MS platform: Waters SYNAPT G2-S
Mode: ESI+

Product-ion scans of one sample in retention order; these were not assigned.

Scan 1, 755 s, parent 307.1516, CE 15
108.044 / 316, 108.048 / 125, 112.888 / 28, 118.055 / 35, 127.051 / 104, 141.053 / 268
145.041 / 48, 154.063 / 55, 155.071 / 35, 156.009 / 134, 156.014 / 81, 156.077 / 999
157.075 / 35, 158.069 / 44, 172.049 / 59, 172.071 / 54, 173.058 / 89, 173.133 / 46
174.017 / 98, 175.074 / 35, 187.101 / 30, 198.181 / 35, 211.168 / 52, 218.019 / 100
218.138 / 30, 243.047 / 44, 245.099 / 36, 245.107 / 100

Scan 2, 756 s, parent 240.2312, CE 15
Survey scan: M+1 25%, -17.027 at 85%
120.983 / 215, 132.079 / 246, 133.101 / 569, 168.082 / 860, 174.125 / 246, 175.039 / 292
214.100 / 384, 240.235 / 999

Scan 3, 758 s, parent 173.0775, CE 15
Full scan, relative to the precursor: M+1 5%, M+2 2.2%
121.027 / 384, 135.045 / 948, 136.062 / 384, 149.024 / 461, 160.087 / 999

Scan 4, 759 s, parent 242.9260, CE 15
118.975 / 363, 146.066 / 497, 146.081 / 409, 147.079 / 500, 173.059 / 382, 173.105 / 340
183.069 / 340, 214.035 / 704, 219.276 / 999

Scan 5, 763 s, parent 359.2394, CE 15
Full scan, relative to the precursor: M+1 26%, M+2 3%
165.020 / 118, 268.294 / 125, 278.141 / 118, 301.206 / 243, 317.110 / 187, 357.252 / 143
359.237 / 999

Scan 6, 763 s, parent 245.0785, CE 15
132.083 / 588, 144.897 / 568, 144.941 / 372, 145.036 / 470, 145.063 / 470, 171.093 / 392
174.041 / 313, 200.118 / 431, 202.131 / 999

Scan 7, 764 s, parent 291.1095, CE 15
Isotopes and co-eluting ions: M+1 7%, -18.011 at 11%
129.024 / 774, 137.027 / 806, 165.053 / 644, 174.020 / 639, 191.116 / 483, 204.089 / 612
241.057 / 709, 243.081 / 999

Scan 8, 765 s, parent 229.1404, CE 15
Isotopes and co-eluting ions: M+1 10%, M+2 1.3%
103.989 / 153, 107.889 / 70, 117.058 / 100, 120.131 / 70, 122.999 / 118, 145.059 / 140
150.902 / 87, 151.878 / 83, 152.064 / 74, 156.181 / 92, 163.958 / 83, 165.800 / 113
167.060 / 109, 172.036 / 79, 178.046 / 87, 178.204 / 83, 180.218 / 83, 183.191 / 109
188.858 / 122, 189.112 / 83, 190.146 / 92, 210.794 / 109, 213.087 / 65, 216.122 / 166
217.941 / 135, 220.807 / 92, 222.948 / 100, 229.139 / 999

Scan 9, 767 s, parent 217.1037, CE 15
107.048 / 606, 134.954 / 678, 135.116 / 535, 136.931 / 606, 163.044 / 535, 164.081 / 749
175.072 / 500, 177.089 / 999

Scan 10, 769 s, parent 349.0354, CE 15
135.049 / 977, 154.988 / 413, 167.837 / 434, 194.959 / 369, 199.099 / 999, 240.132 / 348
249.082 / 500

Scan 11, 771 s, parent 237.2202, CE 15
124.049 / 536, 124.056 / 366, 136.080 / 779, 149.027 / 999, 152.013 / 804, 178.075 / 414
217.054 / 926, 232.066 / 463

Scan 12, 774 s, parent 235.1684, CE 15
100.058 / 999, 124.051 / 571, 135.083 / 489, 137.061 / 673, 171.120 / 367, 179.107 / 673
194.031 / 285, 212.123 / 530, 235.169 / 408

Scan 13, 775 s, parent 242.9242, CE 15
124.083 / 353, 167.083 / 666, 175.098 / 333, 183.078 / 469, 185.109 / 744, 188.082 / 333
202.098 / 588, 204.090 / 294, 206.782 / 999

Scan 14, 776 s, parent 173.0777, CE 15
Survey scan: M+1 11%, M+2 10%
102.130 / 384, 113.121 / 307, 115.123 / 522, 119.063 / 292, 123.019 / 353, 132.890 / 323
136.050 / 215, 143.073 / 999, 144.076 / 304, 149.010 / 430, 153.924 / 261, 167.925 / 415
169.085 / 230, 169.111 / 292, 171.091 / 307

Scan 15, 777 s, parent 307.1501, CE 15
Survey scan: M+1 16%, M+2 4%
108.045 / 568, 121.101 / 50, 124.050 / 53, 126.067 / 53, 128.063 / 35, 140.046 / 103
144.056 / 138, 146.900 / 46, 154.061 / 88, 155.066 / 37, 156.077 / 999, 173.054 / 95
173.061 / 28, 173.078 / 35, 185.012 / 33, 187.022 / 39, 192.015 / 39, 199.062 / 42
218.022 / 257, 230.079 / 81, 245.101 / 237, 245.112 / 35, 265.119 / 50, 273.880 / 39
287.813 / 42, 293.137 / 68, 307.149 / 37

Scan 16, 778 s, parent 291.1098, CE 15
105.055 / 999, 120.996 / 828, 123.013 / 942, 176.802 / 400, 220.907 / 828, 223.205 / 428
225.114 / 657, 263.128 / 542, 276.082 / 714

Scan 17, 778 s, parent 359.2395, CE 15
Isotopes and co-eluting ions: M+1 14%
210.095 / 650, 216.903 / 999, 273.109 / 375, 359.242 / 847

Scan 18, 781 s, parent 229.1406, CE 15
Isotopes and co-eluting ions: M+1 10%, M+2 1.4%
107.953 / 108, 109.121 / 195, 109.910 / 130, 124.085 / 174, 132.076 / 108, 132.101 / 239
135.054 / 137, 137.960 / 137, 138.089 / 130, 145.051 / 159, 146.094 / 137, 148.086 / 195
152.931 / 137, 161.197 / 159, 164.028 / 456, 167.861 / 188, 182.889 / 137, 187.110 / 224
188.924 / 239, 193.818 / 121, 194.032 / 412, 201.887 / 130, 214.765 / 246, 215.118 / 188
218.224 / 231, 223.974 / 383, 226.937 / 210, 229.143 / 999

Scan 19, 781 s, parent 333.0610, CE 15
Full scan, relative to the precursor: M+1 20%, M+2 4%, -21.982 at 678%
135.086 / 612, 165.811 / 999, 200.865 / 709, 209.138 / 516, 213.144 / 612, 261.868 / 644
269.062 / 580, 302.094 / 741, 306.020 / 774, 323.753 / 774

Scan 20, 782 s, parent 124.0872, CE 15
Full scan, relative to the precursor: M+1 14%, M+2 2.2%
113.544 / 707, 124.085 / 168, 124.090 / 999

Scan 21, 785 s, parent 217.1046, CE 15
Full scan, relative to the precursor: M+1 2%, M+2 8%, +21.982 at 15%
107.085 / 683, 109.995 / 491, 116.997 / 421, 118.915 / 876, 119.076 / 491, 121.064 / 561
133.067 / 280, 146.072 / 526, 160.024 / 999, 161.081 / 350, 174.089 / 280, 191.125 / 315
195.169 / 579, 205.120 / 263, 211.066 / 386, 217.106 / 368

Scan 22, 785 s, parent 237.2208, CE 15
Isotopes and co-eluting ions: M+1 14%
127.053 / 799, 196.114 / 999, 202.080 / 533, 216.120 / 500

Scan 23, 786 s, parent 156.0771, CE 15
140.043 / 296, 142.065 / 278, 156.078 / 999

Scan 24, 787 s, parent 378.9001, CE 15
100.112 / 856, 116.094 / 761, 174.941 / 999, 210.922 / 904, 241.050 / 951, 307.211 / 714

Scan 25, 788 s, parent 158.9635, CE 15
102.029 / 311, 104.962 / 400, 111.929 / 355, 112.860 / 555, 112.910 / 710, 120.079 / 755
120.110 / 511, 128.071 / 577, 131.088 / 466, 139.878 / 488, 146.105 / 333, 152.026 / 821
153.815 / 999, 153.976 / 511, 157.019 / 777

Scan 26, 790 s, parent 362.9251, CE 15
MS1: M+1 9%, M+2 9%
156.955 / 599, 162.177 / 833, 250.910 / 500, 311.091 / 999, 321.171 / 733

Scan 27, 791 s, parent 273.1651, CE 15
133.087 / 445, 133.100 / 848, 148.084 / 575, 151.078 / 575, 169.806 / 424, 211.047 / 999
212.098 / 424, 217.087 / 726, 217.178 / 575, 231.123 / 818, 255.109 / 424, 273.162 / 611

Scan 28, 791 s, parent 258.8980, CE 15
143.042 / 554, 151.039 / 423, 176.085 / 439, 188.140 / 307, 194.904 / 327, 219.153 / 788
220.171 / 999, 221.115 / 845, 241.054 / 519

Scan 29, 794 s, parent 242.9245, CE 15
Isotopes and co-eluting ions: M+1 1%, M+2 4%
109.102 / 242, 119.085 / 467, 145.061 / 403, 160.114 / 242, 171.109 / 354, 185.084 / 999
200.115 / 419, 201.124 / 322

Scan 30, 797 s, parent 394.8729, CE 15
148.089 / 563, 149.074 / 717, 163.016 / 583, 168.991 / 794, 175.054 / 487, 189.112 / 563
195.036 / 538, 220.034 / 666, 225.055 / 512, 271.092 / 589, 271.162 / 615, 272.152 / 999
293.062 / 717, 295.162 / 435, 350.997 / 666, 353.170 / 359, 354.204 / 897, 377.234 / 487
384.901 / 461, 389.932 / 487

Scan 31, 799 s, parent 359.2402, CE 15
112.054 / 350, 157.072 / 599, 158.027 / 475, 191.083 / 849, 192.874 / 350, 207.107 / 624
246.815 / 649, 260.106 / 498, 278.136 / 524, 279.945 / 475, 315.128 / 375, 321.280 / 575
327.227 / 575, 330.961 / 774, 342.199 / 699, 359.237 / 999

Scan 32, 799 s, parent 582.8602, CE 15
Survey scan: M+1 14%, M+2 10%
106.952 / 999, 108.946 / 340, 129.887 / 639, 149.018 / 559, 158.962 / 519, 160.097 / 300
161.080 / 300, 174.939 / 659, 179.005 / 799, 242.928 / 300, 244.955 / 280, 328.782 / 360
346.779 / 519, 432.326 / 300, 439.073 / 320, 446.888 / 320, 448.885 / 519, 532.520 / 500

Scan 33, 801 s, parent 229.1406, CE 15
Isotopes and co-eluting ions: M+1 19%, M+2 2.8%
100.013 / 365, 101.964 / 460, 103.852 / 428, 115.931 / 396, 119.125 / 380, 123.959 / 539
129.894 / 412, 136.860 / 333, 139.051 / 380, 142.019 / 476, 148.087 / 714, 155.058 / 380
158.090 / 333, 159.954 / 476, 164.057 / 523, 168.970 / 412, 173.020 / 666, 173.816 / 571
179.069 / 460, 185.797 / 380, 193.123 / 380, 197.120 / 539, 197.849 / 349, 200.251 / 396
207.919 / 460, 208.105 / 476, 211.902 / 460, 229.144 / 999

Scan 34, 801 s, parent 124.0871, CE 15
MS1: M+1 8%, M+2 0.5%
106.272 / 937, 107.061 / 999, 114.229 / 739

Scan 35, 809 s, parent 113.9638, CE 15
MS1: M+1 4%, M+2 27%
101.589 / 999, 101.622 / 185, 101.946 / 278, 102.903 / 167, 106.175 / 194, 106.417 / 194

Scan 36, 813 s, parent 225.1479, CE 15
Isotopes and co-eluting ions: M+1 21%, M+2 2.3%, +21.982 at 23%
100.930 / 65, 101.950 / 999, 122.959 / 121, 124.895 / 73, 133.066 / 73, 137.132 / 85
142.079 / 61, 143.919 / 85, 144.038 / 166, 145.910 / 101, 147.014 / 61, 149.093 / 61
153.055 / 93, 161.799 / 76, 166.935 / 97, 175.112 / 61, 177.095 / 77, 183.081 / 146
190.934 / 61, 202.838 / 85, 208.076 / 105, 210.122 / 69, 212.070 / 61, 225.147 / 826

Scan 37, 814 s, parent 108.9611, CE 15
101.956 / 999

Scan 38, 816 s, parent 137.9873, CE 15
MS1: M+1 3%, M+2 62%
102.363 / 457, 104.032 / 628, 106.277 / 428, 116.974 / 680, 117.935 / 457, 118.732 / 650
119.667 / 999, 122.586 / 400, 127.275 / 799, 134.498 / 569

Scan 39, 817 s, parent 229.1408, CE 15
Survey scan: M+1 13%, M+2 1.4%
116.948 / 225, 128.911 / 171, 130.898 / 160, 131.008 / 332, 132.903 / 492, 144.097 / 310
150.910 / 696, 150.917 / 342, 155.971 / 160, 157.102 / 246, 160.089 / 160, 161.902 / 210
168.925 / 203, 189.944 / 385, 208.883 / 150, 209.938 / 160, 229.143 / 999

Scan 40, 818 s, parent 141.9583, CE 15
100.957 / 611, 113.963 / 503, 114.529 / 999

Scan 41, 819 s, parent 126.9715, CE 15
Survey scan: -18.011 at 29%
105.718 / 999, 114.956 / 833

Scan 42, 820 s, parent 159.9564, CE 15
121.954 / 884, 125.927 / 615, 126.832 / 577, 126.931 / 653, 128.092 / 960, 128.134 / 730
135.112 / 577, 147.054 / 999, 150.144 / 730, 157.824 / 730

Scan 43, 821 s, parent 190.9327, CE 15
105.963 / 796, 108.055 / 999, 109.959 / 574, 111.969 / 407, 132.904 / 647, 141.865 / 329
172.820 / 364

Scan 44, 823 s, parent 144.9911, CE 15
102.056 / 916, 102.954 / 666, 105.958 / 916, 132.078 / 999

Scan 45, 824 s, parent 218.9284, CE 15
101.027 / 826, 107.049 / 239, 118.922 / 223, 119.109 / 347, 120.953 / 413, 127.882 / 116
130.911 / 182, 130.925 / 163, 132.905 / 124, 133.065 / 999, 136.931 / 305, 142.933 / 347
143.073 / 330, 149.061 / 215, 150.026 / 190, 151.920 / 116, 154.910 / 157, 157.958 / 124
158.038 / 231, 159.023 / 182, 164.087 / 198, 171.864 / 157, 177.049 / 157, 186.102 / 305
209.875 / 149, 210.888 / 256, 211.870 / 157, 218.928 / 116

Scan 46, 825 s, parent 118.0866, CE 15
118.087 / 999, 118.285 / 681

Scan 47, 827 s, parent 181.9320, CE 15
100.931 / 174, 100.958 / 244, 113.968 / 999, 138.068 / 372

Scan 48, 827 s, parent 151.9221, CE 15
113.964 / 999, 124.966 / 129

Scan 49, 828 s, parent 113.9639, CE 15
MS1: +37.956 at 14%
102.879 / 441, 103.367 / 999, 107.361 / 349, 107.521 / 976, 107.547 / 790

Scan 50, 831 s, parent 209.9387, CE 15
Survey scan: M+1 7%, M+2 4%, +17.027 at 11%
101.019 / 492, 103.958 / 449, 128.982 / 380, 130.979 / 366, 132.905 / 999, 133.906 / 207
138.965 / 380, 142.968 / 591, 147.043 / 563, 147.954 / 816, 149.904 / 464, 150.933 / 430
150.940 / 242, 152.902 / 211, 175.114 / 281, 175.886 / 816, 179.102 / 253, 189.025 / 520
206.820 / 366, 207.889 / 310

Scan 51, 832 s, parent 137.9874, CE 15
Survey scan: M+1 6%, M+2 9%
108.884 / 252, 109.983 / 328, 114.913 / 253, 115.838 / 999
